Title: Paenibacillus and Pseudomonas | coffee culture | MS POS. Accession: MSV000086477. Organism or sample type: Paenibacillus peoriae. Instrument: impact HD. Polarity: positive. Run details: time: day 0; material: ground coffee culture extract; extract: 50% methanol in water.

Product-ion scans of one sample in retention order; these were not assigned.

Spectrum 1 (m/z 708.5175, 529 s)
439.1969	100
495.2603	789
496.2665	187
551.3282	999
552.3332	373
607.3937	929
608.3965	605
663.4576	750
664.4623	216
705.4404	100

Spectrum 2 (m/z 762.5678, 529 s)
95.9983	168
97.0029	75
97.0305	46
98.0511	233
99.0549	49
100.0667	762
101.0698	65
102.0821	46
685.4358	999
686.4414	130

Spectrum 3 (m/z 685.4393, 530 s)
685.4394	999

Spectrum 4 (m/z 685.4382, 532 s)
685.4376	999

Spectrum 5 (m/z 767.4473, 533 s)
100.0678	42
102.0822	37
104.9465	32
110.0165	138
685.4376	999
686.4406	450
687.4456	83

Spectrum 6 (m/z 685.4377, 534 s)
685.4378	999

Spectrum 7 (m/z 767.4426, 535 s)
100.0659	77
104.9472	31
110.0166	122
685.4376	999
686.4399	443
687.4463	67

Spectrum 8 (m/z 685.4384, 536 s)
685.4380	999

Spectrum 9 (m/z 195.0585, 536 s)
68.9916	30
83.0101	30
108.9980	33
110.0284	233
123.0023	116
138.0283	999
139.0314	55
195.0585	305

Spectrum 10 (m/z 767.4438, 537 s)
100.0676	51
102.0838	41
110.0176	102
685.4374	999
686.4423	440
687.4452	113
688.4468	31

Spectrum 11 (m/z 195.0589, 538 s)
83.0119	72
110.0280	307
123.0024	131
138.0284	999
139.0318	80
195.0593	292

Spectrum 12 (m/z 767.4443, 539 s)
100.0665	86
110.0166	101
685.4401	999
686.4432	333
687.4510	112

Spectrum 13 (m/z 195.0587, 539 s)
83.0107	60
110.0277	298
123.0018	158
138.0286	999
139.0314	75
193.1419	37
195.0583	314

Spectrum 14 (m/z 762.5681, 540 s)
95.9992	67
98.0487	101
100.0662	898
101.0726	74
102.0838	96
160.0046	60
608.3905	76
685.4390	999
686.4383	194
686.4813	80

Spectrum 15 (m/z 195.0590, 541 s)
83.0111	99
108.9970	79
110.0275	347
123.0014	152
138.0289	999
139.0327	46
195.0576	324

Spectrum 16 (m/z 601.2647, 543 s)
122.9988	41
176.0054	32
186.9652	42
237.0136	45
251.1012	31
519.2589	999
520.2579	392
521.2670	115
579.9296	34
599.3459	52

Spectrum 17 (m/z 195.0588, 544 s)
83.0109	64
107.0310	45
108.9942	35
110.0266	180
123.0029	87
138.0283	999
139.0317	81
195.0589	364

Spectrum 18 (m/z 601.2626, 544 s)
104.9498	32
176.0332	57
186.9662	73
237.0154	34
519.2590	999
520.2632	243
521.2628	35

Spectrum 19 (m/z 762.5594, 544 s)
98.0514	126
100.0669	400
101.0706	63
102.0814	57
104.9484	83
160.9868	76
176.0358	60
519.2574	97
685.4412	999
686.4398	279

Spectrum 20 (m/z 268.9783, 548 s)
100.0314	52
104.9475	999
105.9509	50
107.9206	67
184.8600	100
186.9664	118
267.1337	69

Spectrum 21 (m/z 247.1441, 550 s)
80.8972	103
83.0111	96
104.9471	94
107.0169	91
107.9209	87
124.0470	999
148.0501	302
166.0844	89
184.8615	83
245.1045	69

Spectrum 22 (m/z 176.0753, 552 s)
91.0059	73
106.0206	143
107.0292	193
118.0218	80
120.0394	622
132.0423	119
133.0499	96
134.0217	851
174.0588	239
176.0750	999

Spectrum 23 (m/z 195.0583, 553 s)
83.0101	55
108.9954	33
110.0277	247
123.0015	140
138.0281	999
139.0303	45
195.0584	301

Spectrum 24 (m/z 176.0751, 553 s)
106.0204	62
107.0300	242
118.0262	50
120.0393	744
132.0415	148
133.0485	71
134.0214	754
148.0393	67
174.0582	270
176.0751	999

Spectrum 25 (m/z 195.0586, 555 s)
83.0101	74
108.9965	34
110.0282	244
123.0022	125
138.0281	999
139.0309	72
195.0580	352

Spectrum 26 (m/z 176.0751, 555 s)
106.0199	63
107.0289	164
120.0389	467
132.0417	148
133.0486	70
134.0210	620
135.0248	50
144.0446	52
174.0590	173
176.0746	999

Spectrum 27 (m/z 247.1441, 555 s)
83.0111	87
107.0156	90
107.9228	88
124.0463	999
125.0503	108
146.0208	79
148.0492	245
165.0790	92
230.1660	70
245.1096	103

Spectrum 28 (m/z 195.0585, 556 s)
83.0113	69
108.9956	46
110.0279	284
123.0018	126
138.0280	999
139.0304	53
195.0585	322

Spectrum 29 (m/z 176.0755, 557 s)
106.0209	99
107.0287	230
120.0392	715
121.0446	53
132.0413	252
133.0124	53
134.0212	916
135.0242	59
174.0586	161
176.0757	999

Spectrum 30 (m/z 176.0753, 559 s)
92.0029	63
106.0220	73
107.0294	159
120.0393	905
121.0439	77
132.0412	200
133.0483	81
134.0225	738
174.0576	106
176.0753	999

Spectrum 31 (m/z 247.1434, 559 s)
80.8960	46
83.0113	54
107.0164	156
124.0459	999
125.0495	78
148.0509	312
161.0815	41
165.0802	42

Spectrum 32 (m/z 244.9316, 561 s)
80.8991	47
83.0098	47
107.0166	80
124.0463	999
148.0515	241
165.0805	122

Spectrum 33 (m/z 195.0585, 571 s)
83.0108	54
108.9956	32
110.0279	194
123.0023	124
132.9194	84
138.0282	999
139.0302	46
150.9338	73
195.0585	297

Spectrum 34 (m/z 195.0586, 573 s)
83.0110	56
108.9964	38
110.0279	228
123.0019	136
132.9193	95
138.0283	999
139.0312	52
142.9167	34
150.9328	95
195.0589	302

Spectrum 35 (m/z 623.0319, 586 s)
393.9584	143
413.9667	135
415.9640	124
455.9788	146
475.9883	177
477.9835	285
540.0033	828
541.0071	104
558.0147	281
623.0323	999

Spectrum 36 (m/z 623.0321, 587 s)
393.9575	162
413.9685	109
415.9630	138
455.9814	160
475.9867	192
477.9830	342
540.0029	826
541.0064	76
558.0132	261
623.0312	999

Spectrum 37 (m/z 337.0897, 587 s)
98.9298	929
116.9426	346
134.9578	155
195.0579	410
216.9214	211
234.9350	179
256.9430	270
274.9543	539
292.9687	999
337.0901	210

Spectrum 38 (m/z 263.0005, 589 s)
98.9302	999
102.9239	237
116.9436	660
134.9573	199
160.9557	820
174.9367	315
178.9688	214
198.9391	197
200.9776	256
216.9516	321

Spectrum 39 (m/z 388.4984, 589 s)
98.9298	130
132.9493	94
134.9625	99
138.0287	186
148.9836	114
193.0199	92
195.0591	999
250.9540	123
268.9822	108
292.9690	113

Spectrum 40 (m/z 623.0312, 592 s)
393.9583	154
413.9677	107
415.9608	121
455.9786	163
475.9877	190
477.9830	338
540.0029	874
541.0067	98
558.0144	280
623.0313	999

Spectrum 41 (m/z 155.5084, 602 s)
70.9038	196
72.8842	599
90.8989	615
98.9276	161
100.8966	185
108.9130	169
113.9183	130
132.9182	866
142.9153	319
150.9309	999
